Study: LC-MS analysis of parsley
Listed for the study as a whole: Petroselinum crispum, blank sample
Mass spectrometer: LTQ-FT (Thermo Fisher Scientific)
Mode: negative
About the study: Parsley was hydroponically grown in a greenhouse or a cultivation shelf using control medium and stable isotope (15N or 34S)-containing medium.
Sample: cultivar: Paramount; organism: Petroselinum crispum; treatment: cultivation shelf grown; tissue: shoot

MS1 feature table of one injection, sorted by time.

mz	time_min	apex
485.2400	58.16	1.0e4
563.1406	58.16	1.0e4
557.2521	58.16	1.0e4
959.6939	58.16	1.0e4
677.2828	58.22	3.3e4
1219.4283	58.22	2.0e4
964.8378	58.22	1.5e4
748.6470	58.22	1.0e4
721.2718	58.29	5.2e4
514.1433	58.29	2.9e4
589.3232	58.29	1.5e4
683.2576	58.29	1.4e4
747.0880	58.29	1.1e4
857.2491	58.36	6.7e4
593.1507	58.36	2.2e4
673.3031	58.43	3.8e4
669.3849	58.51	6.2e4
949.3149	58.51	3.4e4
523.2175	58.51	2.8e4
689.3008	58.57	4.3e4
577.2847	58.57	3.9e4
903.3100	58.57	2.4e4
651.1503	58.57	1.5e4
497.2601	58.62	4.6e4
525.2327	58.62	3.1e4
863.2585	58.62	2.5e4
451.2546	58.62	1.4e4
659.2729	58.69	7.3e4
674.2736	58.69	6.8e4
779.1816	58.78	6.4e4
755.3732	58.84	1.5e5
333.1917	58.84	1.4e5
379.1970	58.84	1.0e5
979.3233	58.84	6.2e4
377.1815	58.84	4.9e4
933.3203	58.84	2.9e4
831.2321	58.84	2.1e4
559.2627	58.84	1.9e4
440.1773	58.84	1.4e4
562.0742	58.84	1.2e4
291.1813	58.84	1.1e4
689.2063	58.90	8.9e4
735.2095	58.90	7.0e4
614.7430	58.90	1.1e4
563.1349	58.90	9.9e3
599.2701	58.98	7.4e4
857.2483	58.98	3.1e4
601.2839	58.98	2.3e4
555.2822	58.98	1.9e4
501.2343	58.98	1.4e4
843.2748	59.06	1.5e4
763.2054	59.13	8.2e4
641.2623	59.13	3.6e4
577.2853	59.13	3.6e4
699.2492	59.21	4.5e4
595.0846	59.21	1.1e4
845.2471	59.30	4.9e4
1173.3072	59.30	3.3e4
959.3507	59.30	1.4e4
497.2601	59.38	2.7e4
981.3002	59.45	7.9e4
700.2511	59.45	1.2e4
765.2235	59.54	3.5e4
977.3634	59.54	2.0e4
616.1706	59.54	1.2e4
1031.2621	59.76	9.6e3
571.2024	59.82	5.7e4
1029.2651	59.82	4.5e4
931.3232	59.82	2.1e4
925.4774	59.88	3.9e4
586.1525	59.88	9.7e3
325.2018	59.95	2.8e4
663.2255	60.04	2.2e4
763.2063	60.04	9.9e3
201.0192	60.10	1.4e4
759.3056	60.17	2.7e4
727.2373	60.17	2.0e4
962.2594	60.17	1.1e4
711.2603	60.17	1.1e4
706.2718	60.22	1.2e5
1287.5593	60.22	1.0e5
659.2722	60.22	5.8e4
679.2548	60.22	4.6e4
777.2984	60.22	2.3e4
1201.4123	60.22	1.7e4
519.2152	60.22	1.6e4
562.9562	60.22	1.4e4
843.1045	60.22	1.4e4
562.0757	60.22	1.2e4
516.9759	60.22	1.2e4
750.2114	60.22	1.1e4
1124.1185	60.22	9.7e3
611.2483	60.27	1.7e4
959.6868	60.27	9.7e3
799.2471	60.32	1.5e4
845.2472	60.38	4.4e4
461.2388	60.38	3.7e4
627.2453	60.44	4.8e4
1047.4825	60.44	2.7e4
1117.2607	60.44	1.6e4
223.0822	60.44	1.6e4
579.2412	60.44	1.2e4
597.2554	60.49	1.6e4
359.2071	60.56	1.6e5
403.1969	60.56	8.6e4
466.1918	60.56	2.6e4
585.2755	60.56	2.4e4
747.2135	60.56	2.3e4
317.1968	60.56	1.3e4
449.2019	60.56	1.1e4
961.3658	60.74	2.7e4
962.3825	60.74	1.3e4
485.2388	60.88	1.2e4
1035.3324	60.93	5.9e4
487.2539	60.93	4.0e4
1049.3875	60.93	1.4e4
924.2555	61.00	2.0e4
933.3376	61.05	7.8e4
759.2074	61.05	1.0e4
397.1531	61.30	2.1e4
809.3798	61.36	2.1e4
523.2176	61.43	4.9e4
497.2589	61.43	1.3e4
793.4363	61.49	1.1e5
839.4431	61.49	7.5e4
557.2593	61.75	4.1e4
487.2543	61.75	2.0e4
963.3478	61.75	1.2e4
659.4725	61.81	1.6e4
425.2182	61.88	1.8e4
579.2433	61.95	5.8e4
563.2037	61.95	2.6e4
533.2380	61.95	1.2e4
513.1400	62.10	4.5e4
919.3594	62.17	1.9e4
657.2554	62.25	2.3e4
855.3839	62.50	3.1e4
242.1760	62.50	2.8e4
643.2597	62.64	5.7e4
571.1451	62.78	1.3e4
541.1338	62.78	1.0e4
269.0454	62.92	2.6e4
761.2262	62.92	2.2e4
1113.2518	63.04	1.8e4
1032.4928	63.10	6.3e4
879.4354	63.17	1.7e4
483.1531	63.24	3.1e4
563.2035	63.39	3.1e4
761.2048	63.39	1.1e4
659.2705	63.46	1.6e4
657.2542	63.46	1.1e4
879.4361	63.60	2.4e4
557.2596	63.60	1.8e4
363.1809	63.82	8.2e4
703.1650	63.82	3.8e4
1045.4670	63.82	1.2e4
619.2371	63.89	1.8e4
705.1797	63.89	1.2e4
1002.4826	64.04	7.4e4
924.4547	64.04	1.4e4
559.2745	64.51	3.5e4
513.2700	64.51	9.8e3
857.4006	64.56	1.9e4
235.1008	64.62	7.3e4
703.1654	64.76	3.5e4
287.2225	64.76	1.1e4
323.1859	64.85	1.2e4
647.3272	65.05	8.2e4
710.3228	65.05	2.8e4
1045.4686	65.05	1.9e4
683.3027	65.05	1.6e4
526.2114	65.05	1.5e4
809.2280	65.10	6.0e4
765.2370	65.18	1.2e4
559.2751	65.24	2.6e4
641.2604	65.32	1.4e5
775.2442	65.32	9.1e4
657.2558	65.32	2.8e4
731.2546	65.32	1.9e4
1000.4667	65.32	1.3e4
534.2525	65.48	2.6e4
619.2378	65.56	2.2e4
579.2435	65.56	1.4e4
309.0435	65.88	4.7e4
229.0868	65.94	1.7e4
309.2068	66.14	5.8e4
859.2810	66.14	5.2e4
972.4715	66.14	3.4e4
387.2859	66.14	2.0e4
1014.4838	66.22	4.0e4
1032.4920	66.22	1.7e4
329.2333	66.22	1.3e4
651.1509	66.22	1.3e4
693.3326	66.31	9.9e4
327.2173	66.36	2.2e4
703.1646	66.43	3.2e4
275.1680	66.51	1.0e4
849.4095	66.70	2.1e4
883.4166	66.75	2.8e4
803.4043	66.75	1.5e4
